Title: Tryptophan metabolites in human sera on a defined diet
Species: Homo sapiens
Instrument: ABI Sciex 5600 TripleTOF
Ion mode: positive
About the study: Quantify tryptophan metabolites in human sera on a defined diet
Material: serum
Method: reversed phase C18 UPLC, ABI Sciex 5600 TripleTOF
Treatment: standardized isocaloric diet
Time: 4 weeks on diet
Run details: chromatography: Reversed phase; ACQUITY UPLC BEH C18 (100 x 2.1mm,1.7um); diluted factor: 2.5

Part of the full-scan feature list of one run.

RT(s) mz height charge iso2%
1024 481.305 1.1e2 - -
1024 379.356 9.4e1 - -
1024 400.812 8.9e1 - -
1024 425.833 8.9e1 - -
1024 114.145 8.6e1 - -
1024 475.432 7.6e1 - -
1024 488.418 6.5e1 - -
1024 372.143 5.7e1 - -
1026 429.288 3.2e2 1 -
1026 429.370 3.2e2 - -
1026 53.016 2.4e2 - -
1026 358.172 1.0e2 - -
1026 277.243 9.0e1 - -
1026 188.071 7.1e1 - -
1026 384.819 6.5e1 - -
1026 84.966 5.7e1 - -
1026 103.964 5.2e1 - -
1026 169.138 4.5e1 - -
1026 225.206 4.3e1 - -
1026 196.123 4.0e1 - -
1026 302.177 3.8e1 - -
1028 350.334 6.6e2 2 -
1028 398.807 6.5e2 - -
1028 398.386 6.1e2 - -
1028 385.374 3.5e2 2 -
1028 351.289 3.2e2 - -
1028 186.076 2.5e2 - -
1028 420.363 2.4e2 - -
1028 395.373 2.2e2 - -
1028 416.831 2.1e2 - -
1028 431.435 2.0e2 - -
1028 412.825 1.8e2 - -
1028 371.861 1.7e2 2 -
1028 451.428 1.7e2 - -
1028 339.215 1.6e2 - -
1028 405.380 1.6e2 - -
1028 378.368 1.4e2 - -
1028 355.108 1.4e2 - -
1028 317.141 1.3e2 - -
1028 385.881 1.3e2 - -
1028 421.377 1.0e2 - -
1028 404.833 1.0e2 - -
1028 341.131 9.3e1 - -
1028 251.225 8.0e1 - -
1028 411.314 7.3e1 - -
1028 273.192 7.1e1 - -
1028 383.334 7.0e1 - -
1028 355.150 6.8e1 - -
1028 257.199 6.0e1 - -
1028 264.266 5.9e1 - -
1030 68.016 6.1e2 - -
1030 478.383 5.3e2 - -
1030 124.097 3.9e2 - -
1030 108.089 3.4e2 - -
1030 80.055 2.4e2 - -
1030 305.191 2.2e2 - -
1030 217.127 1.9e2 - -
1030 437.394 1.7e2 - -
1030 55.012 1.5e2 - -
1030 344.327 1.5e2 - -
1030 391.878 1.4e2 2 -
1030 124.975 1.3e2 - -
1030 69.049 1.1e2 - -
1030 236.193 1.1e2 - -
1030 357.843 1.0e2 - -
1030 205.106 1.0e2 - -
1030 309.313 9.9e1 - -
1030 130.061 8.0e1 - -
1030 401.313 7.6e1 - -
1030 301.177 7.5e1 - -
1030 100.964 6.7e1 - -
1030 295.184 6.7e1 - -
1030 239.112 6.3e1 - -
1030 241.277 6.2e1 - -
1030 199.189 6.1e1 - -
1030 496.390 5.7e1 - -
1030 139.123 5.3e1 - -
1030 165.106 4.5e1 - -
1030 158.977 4.5e1 - -
1030 84.003 4.1e1 - -
1030 88.118 3.9e1 - -
1033 400.315 1.9e2 - -
1033 465.411 1.4e2 - -
1033 391.823 1.1e2 - -
1033 319.229 1.1e2 - -
1033 397.379 9.9e1 - -
1033 371.395 9.6e1 - -
1033 367.338 9.3e1 - -
1033 417.419 8.2e1 - -
1033 339.197 6.7e1 - -
1033 336.168 6.6e1 - -
1033 226.205 5.2e1 - -
1035 375.332 2.7e2 - -
1035 394.344 2.1e2 - -
1035 173.095 1.5e2 - -
1035 313.308 1.3e2 - -
1035 136.074 6.1e1 - -
1037 299.170 3.1e2 - -
1037 377.345 1.5e2 - -
1037 487.354 1.3e2 - -
